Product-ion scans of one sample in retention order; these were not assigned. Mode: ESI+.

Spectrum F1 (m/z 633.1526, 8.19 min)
633.1474,100 / 631.4269,15 / 631.3613,16 / 630.9148,21 / 630.4571,13 / 617.2626,17 / 609.1677,12 / 589.2194,24 / 585.0540,13 / 584.7652,19 / 554.7233,26 / 542.7729,15 / 520.7922,17 / 520.2225,11 / 427.2247,23 / 364.8374,15 / 337.2850,24 / 322.2320,17 / 309.2798,14 / 267.0618,29 / 203.1063,20 / 124.0754,24

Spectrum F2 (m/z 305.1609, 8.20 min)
285.2803,100 / 184.9133,24

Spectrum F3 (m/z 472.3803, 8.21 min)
472.3769,100 / 456.8130,13 / 456.3809,9 / 454.3679,12 / 424.8007,6 / 338.8652,7 / 310.1941,14 / 284.8158,12 / 250.1789,16 / 237.1647,13 / 236.1687,9 / 229.2077,15 / 197.1420,11 / 196.1348,16 / 176.1509,5 / 170.1246,17 / 161.1313,10 / 133.0824,11 / 121.0961,15 / 95.0859,11

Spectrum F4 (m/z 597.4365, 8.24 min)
597.4341,100 / 595.4044,3 / 595.3132,2 / 576.4722,2 / 536.7761,2 / 534.7724,3 / 525.3792,5 / 503.3788,2 / 484.7589,3 / 439.4704,2 / 383.1895,3 / 174.0218,4

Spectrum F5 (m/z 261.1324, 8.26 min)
261.1329,100 / 243.9234,5 / 219.1343,6 / 217.9251,12 / 194.0065,6 / 90.9766,12

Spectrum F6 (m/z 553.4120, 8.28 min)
553.4067,100 / 551.6349,16 / 536.9915,23 / 534.5380,17 / 460.8065,11 / 458.7991,12 / 451.9640,14 / 420.8340,23 / 398.8392,16 / 383.8304,17 / 328.2820,16 / 320.9117,17 / 314.3226,20 / 248.9297,14 / 237.2152,20 / 213.9460,6 / 163.1139,11 / 138.8585,4 / 98.9213,16

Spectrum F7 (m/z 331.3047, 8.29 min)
331.3000,100 / 313.2893,22 / 285.2586,15 / 243.1380,15 / 218.8598,32 / 213.8311,18 / 191.1283,4 / 165.1629,18 / 163.9049,23 / 147.0861,38 / 118.0736,16 / 115.0527,10 / 97.0303,21

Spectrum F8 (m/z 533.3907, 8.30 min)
533.3925,100 / 531.3703,11 / 525.2913,10 / 518.7364,6 / 514.4703,11 / 499.0059,12 / 365.3053,6 / 338.8853,9 / 313.2072,9 / 311.2921,3 / 269.2520,10 / 251.1222,12 / 247.8072,2 / 243.1286,9 / 221.1142,6 / 195.1068,11

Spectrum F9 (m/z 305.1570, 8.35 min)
305.1565,100 / 303.2256,6 / 221.0017,13 / 183.8363,3

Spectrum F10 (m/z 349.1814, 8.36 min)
349.1844,100 / 347.2481,7 / 346.2445,2 / 332.8359,6 / 296.8747,11 / 282.8299,7 / 213.0884,8 / 182.1808,3 / 162.9108,11 / 109.0993,16

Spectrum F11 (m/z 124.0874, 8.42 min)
124.0863,100 / 124.0400,4 / 123.9637,12 / 123.0935,12

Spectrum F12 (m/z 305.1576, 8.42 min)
305.1552,100 / 262.8266,5 / 246.1227,8 / 241.0722,2 / 218.9372,7 / 184.8859,10 / 174.0762,6

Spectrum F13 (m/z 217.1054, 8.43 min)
217.1017,100 / 160.0944,32 / 150.9282,32

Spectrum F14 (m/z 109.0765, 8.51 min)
109.0755,100 / 99.5356,45

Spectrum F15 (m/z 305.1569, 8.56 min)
305.1591,100 / 280.8988,7 / 262.9012,5 / 234.8969,4 / 167.0865,12 / 163.9032,11

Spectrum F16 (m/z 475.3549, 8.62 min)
475.3523,100 / 459.7970,8 / 459.2715,7 / 438.8222,5 / 434.6938,8 / 389.7477,6 / 384.7657,7 / 362.8264,14 / 272.1213,9 / 222.9072,3 / 140.8838,6 / 80.9521,8

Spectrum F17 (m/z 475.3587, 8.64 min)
473.2689,58 / 472.9974,74 / 461.3257,35 / 458.7981,100 / 438.8144,61 / 437.2212,52 / 433.2388,66 / 432.8576,52 / 430.8674,69 / 393.3018,38 / 384.7688,82 / 344.8088,83 / 336.7462,59 / 321.8578,45 / 279.2193,77 / 269.2006,99 / 192.9024,91

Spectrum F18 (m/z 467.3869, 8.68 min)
467.3870,100 / 465.3834,22 / 440.8055,7 / 422.7796,6 / 420.9201,9 / 420.7783,4 / 337.2643,4 / 284.8082,6 / 280.9139,2 / 232.9777,9 / 231.9094,2 / 198.1030,7 / 172.1055,2 / 135.1188,11

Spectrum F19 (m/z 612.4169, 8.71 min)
612.4109,100 / 610.4216,7 / 610.3801,7 / 602.9326,6 / 598.7162,5 / 570.3108,7 / 523.4396,5 / 461.7788,6 / 461.2644,14 / 399.8532,7 / 366.8042,7 / 342.8411,8 / 340.7862,6 / 333.1889,6 / 320.1949,9 / 312.8260,5 / 302.9650,6 / 289.1617,7 / 281.3197,6 / 240.1445,6 / 153.0621,8 / 113.0556,9

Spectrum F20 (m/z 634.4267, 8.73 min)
634.4254,100 / 632.4420,17 / 622.4184,7 / 598.7489,13 / 595.3197,8 / 587.4222,8 / 566.7870,7 / 539.7906,9 / 507.2326,10 / 484.7585,10 / 447.2763,8 / 424.7292,9 / 381.3491,11 / 360.8484,12 / 349.1645,12 / 331.2081,20 / 312.8852,12 / 281.2493,10 / 238.0898,22 / 175.1163,15 / 158.1235,16 / 133.0844,22

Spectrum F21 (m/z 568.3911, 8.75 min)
568.3885,100 / 566.5800,31 / 566.0400,17 / 565.9116,9 / 565.5693,27 / 558.4170,16 / 419.2501,11 / 390.8508,14 / 331.1708,15 / 311.3152,22 / 310.3098,56 / 287.1460,8 / 284.2845,27 / 283.3042,16 / 283.2814,25 / 282.2790,62 / 281.2894,21 / 278.9012,9 / 263.8694,12 / 233.0606,12 / 147.1234,16 / 115.9766,10

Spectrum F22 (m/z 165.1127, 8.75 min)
165.1110,100 / 148.0967,23 / 116.9501,39

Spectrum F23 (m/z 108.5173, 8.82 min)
99.5115,100

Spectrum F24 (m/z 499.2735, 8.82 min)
499.2719,100 / 461.5055,11 / 441.3028,9 / 438.8291,20 / 437.2736,17 / 436.8617,14 / 414.8417,17 / 390.8467,18 / 343.8387,23 / 322.8712,7 / 313.2413,5 / 300.8858,21 / 278.8990,15 / 278.7527,11 / 133.0839,20 / 107.9661,8 / 105.0350,22

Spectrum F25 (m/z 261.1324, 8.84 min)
261.1304,100 / 120.0846,6 / 93.0673,6

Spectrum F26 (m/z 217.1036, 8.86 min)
217.1058,100 / 202.1043,9 / 200.9300,14 / 200.0947,15 / 189.1389,6 / 186.0374,3 / 164.0874,18 / 80.9553,8

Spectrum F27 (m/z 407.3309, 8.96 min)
407.3277,100 / 405.3304,6 / 405.2449,4 / 363.0251,6 / 362.8289,4 / 350.0932,2 / 348.1215,5 / 336.9012,4 / 323.8287,6 / 301.8849,10 / 247.1156,7 / 240.9245,6 / 231.0940,9

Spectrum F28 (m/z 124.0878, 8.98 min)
124.0871,100 / 83.0583,3

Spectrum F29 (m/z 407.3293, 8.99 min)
407.3270,100 / 362.8314,11 / 300.8870,10

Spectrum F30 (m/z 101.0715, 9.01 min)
101.0698,100

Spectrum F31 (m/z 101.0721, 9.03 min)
101.0694,100 / 82.9347,22

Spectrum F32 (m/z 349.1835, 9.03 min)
349.1788,100 / 347.3017,12 / 284.8110,15 / 164.9585,4 / 140.0634,17

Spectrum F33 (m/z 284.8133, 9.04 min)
283.2867,58 / 263.8844,58 / 240.9185,100 / 235.9020,49 / 222.9113,85

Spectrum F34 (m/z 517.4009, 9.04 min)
517.3988,100 / 515.4719,5 / 515.3864,7 / 513.2658,7 / 499.8080,4 / 499.2819,4 / 482.3706,6 / 468.8389,2 / 434.9048,2 / 400.8631,8 / 392.9886,3 / 385.6567,2 / 384.8540,4 / 377.2959,7 / 365.8282,8 / 361.7818,2 / 344.8239,5 / 302.8423,11 / 207.0283,6 / 190.9042,10 / 167.0940,10

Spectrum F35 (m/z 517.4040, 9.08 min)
517.3979,100 / 515.3495,10 / 506.4518,2 / 481.4050,3 / 468.8218,7 / 451.0087,5 / 450.3571,6 / 444.9286,6 / 406.8182,5 / 402.7572,5 / 382.8405,13 / 333.8259,5 / 190.9000,9 / 188.8984,9 / 182.0523,8

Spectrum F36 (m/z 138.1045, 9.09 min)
138.1019,100 / 137.1078,32

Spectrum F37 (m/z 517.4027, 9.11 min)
517.4041,100 / 515.4904,14 / 498.7989,45 / 444.7903,31 / 440.1129,15 / 382.8323,21 / 369.4246,7 / 366.8235,21 / 344.8153,18 / 323.8840,21 / 301.0902,38 / 292.9593,12 / 233.2249,25 / 93.0305,8

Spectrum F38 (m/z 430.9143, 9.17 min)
429.3319,25 / 429.2858,32 / 409.0742,22 / 386.8812,38 / 371.1607,32 / 368.8803,27 / 340.8723,32 / 323.8633,47 / 303.9941,22 / 300.9203,37 / 282.9990,24 / 241.7272,26 / 226.9514,100 / 137.1335,26

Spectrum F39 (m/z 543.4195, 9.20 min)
541.3749,59 / 527.3223,48 / 522.4849,42 / 501.7701,63 / 499.7857,52 / 498.8280,90 / 482.7611,44 / 482.7311,55 / 480.7494,46 / 442.7543,53 / 430.8188,51 / 420.8200,48 / 404.8015,39 / 402.8169,48 / 384.7766,55 / 376.1534,59 / 366.7982,39 / 363.8365,55 / 345.8126,53 / 218.0497,70 / 217.0886,100 / 189.1962,60

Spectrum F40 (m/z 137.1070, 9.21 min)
137.1068,100 / 80.9467,44

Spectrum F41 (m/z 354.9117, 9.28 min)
338.8687,34 / 308.9381,12 / 308.9022,72 / 300.9032,31 / 290.8761,47 / 278.9114,31 / 243.7287,16 / 240.9165,80 / 233.1151,45 / 222.9146,100 / 221.9200,22 / 219.9225,62 / 216.9239,25 / 197.1514,42 / 132.9666,59

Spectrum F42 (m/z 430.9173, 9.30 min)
429.2440,41 / 428.0518,5 / 424.9692,9 / 394.7348,22 / 322.8616,23 / 318.9031,20 / 304.8599,39 / 300.8927,100 / 278.8937,31 / 226.9638,53 / 163.0361,33

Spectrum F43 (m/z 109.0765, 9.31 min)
109.3258,12 / 109.1138,25 / 109.0793,100

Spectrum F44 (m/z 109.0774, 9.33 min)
109.0756,100 / 106.6344,5

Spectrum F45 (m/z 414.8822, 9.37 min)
369.8711,18 / 322.8766,29 / 301.8869,30 / 300.8870,100 / 298.8743,15 / 280.9054,17 / 268.0789,5 / 247.8801,33 / 190.9038,24 / 80.9485,26

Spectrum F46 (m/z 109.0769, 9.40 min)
109.0772,100

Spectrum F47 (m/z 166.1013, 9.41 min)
166.1016,100 / 160.8911,13 / 150.0668,75 / 148.1099,61 / 148.0877,65 / 125.0813,45 / 109.0786,69 / 80.9473,66

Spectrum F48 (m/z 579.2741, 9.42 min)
577.4349,14 / 576.3206,10 / 548.7932,14 / 544.7089,13 / 534.0283,14 / 511.2784,15 / 490.8292,9 / 484.8247,9 / 484.7187,10 / 466.8615,15 / 462.8158,15 / 451.8286,13 / 444.8737,11 / 418.8451,11 / 399.8105,10 / 397.8771,25 / 382.8294,12 / 210.9234,12 / 192.0792,16 / 182.9270,12 / 164.9185,100 / 90.9756,17

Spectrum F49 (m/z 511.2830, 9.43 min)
511.2812,22 / 509.4572,4 / 470.3871,5 / 469.3761,8 / 467.9868,4 / 467.3538,4 / 464.8825,7 / 450.8110,6 / 444.7643,4 / 443.3367,4 / 404.7677,6 / 387.8796,5 / 376.8990,4 / 320.9622,6 / 310.8999,5 / 282.8369,4 / 200.9229,7 / 170.0321,9 / 160.9509,18 / 160.9151,7 / 144.9328,6 / 142.9379,100

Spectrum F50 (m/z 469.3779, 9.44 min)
469.3750,100 / 467.5141,6 / 467.3376,6 / 460.9035,4 / 454.3486,6 / 440.7951,7 / 422.7916,6 / 420.9674,6 / 398.9817,8 / 376.8387,5 / 362.8232,7 / 345.8269,12 / 322.8781,9 / 287.1850,12 / 201.1454,2

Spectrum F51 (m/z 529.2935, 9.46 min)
529.2955,20 / 527.3937,35 / 527.2599,17 / 513.2825,30 / 512.2811,23 / 511.5456,10 / 511.2883,100 / 510.7466,15 / 485.8016,3 / 460.2065,4 / 418.9376,12 / 403.1687,4 / 362.8554,9 / 278.9021,11 / 276.0070,10 / 226.9536,30 / 224.9434,13 / 160.9498,21 / 142.9384,78 / 133.0773,4 / 103.0684,22 / 90.9771,19

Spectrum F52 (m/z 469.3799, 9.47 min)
469.3776,100 / 467.3670,11 / 466.4216,11 / 425.1396,24 / 422.7939,18 / 414.1984,4 / 402.8025,15 / 390.9984,15 / 376.8795,16 / 369.9207,15 / 352.8268,14 / 336.9427,10 / 287.1732,12 / 274.8806,13 / 221.1397,22 / 216.9254,23 / 162.1029,21

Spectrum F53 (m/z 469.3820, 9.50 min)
469.3774,100 / 467.3515,11 / 443.2444,13 / 426.3115,10 / 425.7707,4 / 424.7892,12 / 423.0923,10 / 422.7849,22 / 403.8277,15 / 330.8921,12 / 290.1010,3 / 259.8938,11 / 232.9150,16 / 226.9506,14

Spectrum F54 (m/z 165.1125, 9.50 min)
148.0918,100 / 124.0882,47 / 107.0575,83

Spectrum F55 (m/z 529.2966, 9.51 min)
527.3974,6 / 527.0377,16 / 526.9955,9 / 513.2648,18 / 512.2849,48 / 511.2762,81 / 509.3846,18 / 484.9322,17 / 392.9909,20 / 392.8717,18 / 362.9220,10 / 322.8790,31 / 226.9491,26 / 142.9614,15 / 142.9393,100

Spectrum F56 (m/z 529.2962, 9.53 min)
529.2906,43 / 527.4108,15 / 513.3001,31 / 512.4444,5 / 512.2883,12 / 511.3267,21 / 511.2775,100 / 485.3433,19 / 484.7259,13 / 420.8165,12 / 396.9479,18 / 382.8221,17 / 244.8876,5 / 226.9422,20 / 173.0857,19 / 158.9565,11 / 142.9382,54 / 132.9889,20

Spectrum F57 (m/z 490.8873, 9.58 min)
489.3058,38 / 488.2819,23 / 473.9686,26 / 444.8786,34 / 416.8937,22 / 398.8666,26 / 383.8168,24 / 376.8977,34 / 308.9071,71 / 302.8253,29 / 301.8861,40 / 300.9359,35 / 299.1297,26 / 283.0154,40 / 280.9133,46 / 240.9194,100 / 239.0523,26 / 226.9437,25 / 226.0961,28 / 222.9072,64 / 135.0039,30 / 80.9468,42

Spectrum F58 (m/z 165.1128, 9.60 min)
165.1134,44 / 124.0873,100

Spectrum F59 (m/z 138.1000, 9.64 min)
121.0776,100 / 80.9464,100

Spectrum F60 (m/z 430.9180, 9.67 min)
429.2687,14 / 429.2466,13 / 411.2097,4 / 384.8427,8 / 363.0005,7 / 362.9261,8 / 323.0505,12 / 321.0008,22 / 316.8625,12 / 308.0750,11 / 304.9772,11 / 300.9053,18 / 300.8788,13 / 295.9304,19 / 294.9403,18 / 282.8698,7 / 238.0217,13 / 226.9513,100 / 158.9831,13 / 90.9755,28

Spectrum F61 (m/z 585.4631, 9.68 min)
585.4629,100 / 583.3732,3 / 582.8618,3 / 582.5164,3 / 559.8569,3 / 542.7763,3 / 524.7231,3 / 518.8115,5 / 490.7561,4 / 460.8330,2 / 430.9135,3 / 332.8226,3 / 322.8940,4 / 315.2231,3 / 311.9343,4 / 309.2628,2 / 229.1595,4 / 226.9524,5 / 203.1283,4 / 159.0966,4 / 158.9684,5 / 104.9741,3

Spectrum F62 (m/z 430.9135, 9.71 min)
429.3015,9 / 428.3094,9 / 428.2109,8 / 368.9400,9 / 313.1978,9 / 298.8771,18 / 294.9351,36 / 282.8784,9 / 227.9517,8 / 226.9486,100 / 226.9210,11 / 171.0343,16 / 158.9898,14 / 158.9647,28 / 90.9748,16

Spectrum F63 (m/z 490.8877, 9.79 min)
489.3755,14 / 489.3060,30 / 488.3195,14 / 445.8925,17 / 444.8886,22 / 428.8275,16 / 378.8946,13 / 376.8836,24 / 352.9049,13 / 352.8738,13 / 322.8597,18 / 308.8955,17 / 300.8895,13 / 287.9490,13 / 286.9583,15 / 262.8927,21 / 260.9356,18 / 256.9598,13 / 241.9189,22 / 240.9154,100 / 206.8905,15 / 158.9675,60

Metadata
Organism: Homo sapiens
Mass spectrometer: maXis
Clinical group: healthy
Extract: ethanol-water 1:1
Method: C18 reverse phase, ESI positive, maXis
Material: facial skin swab
Dataset: Shiseido skin samples
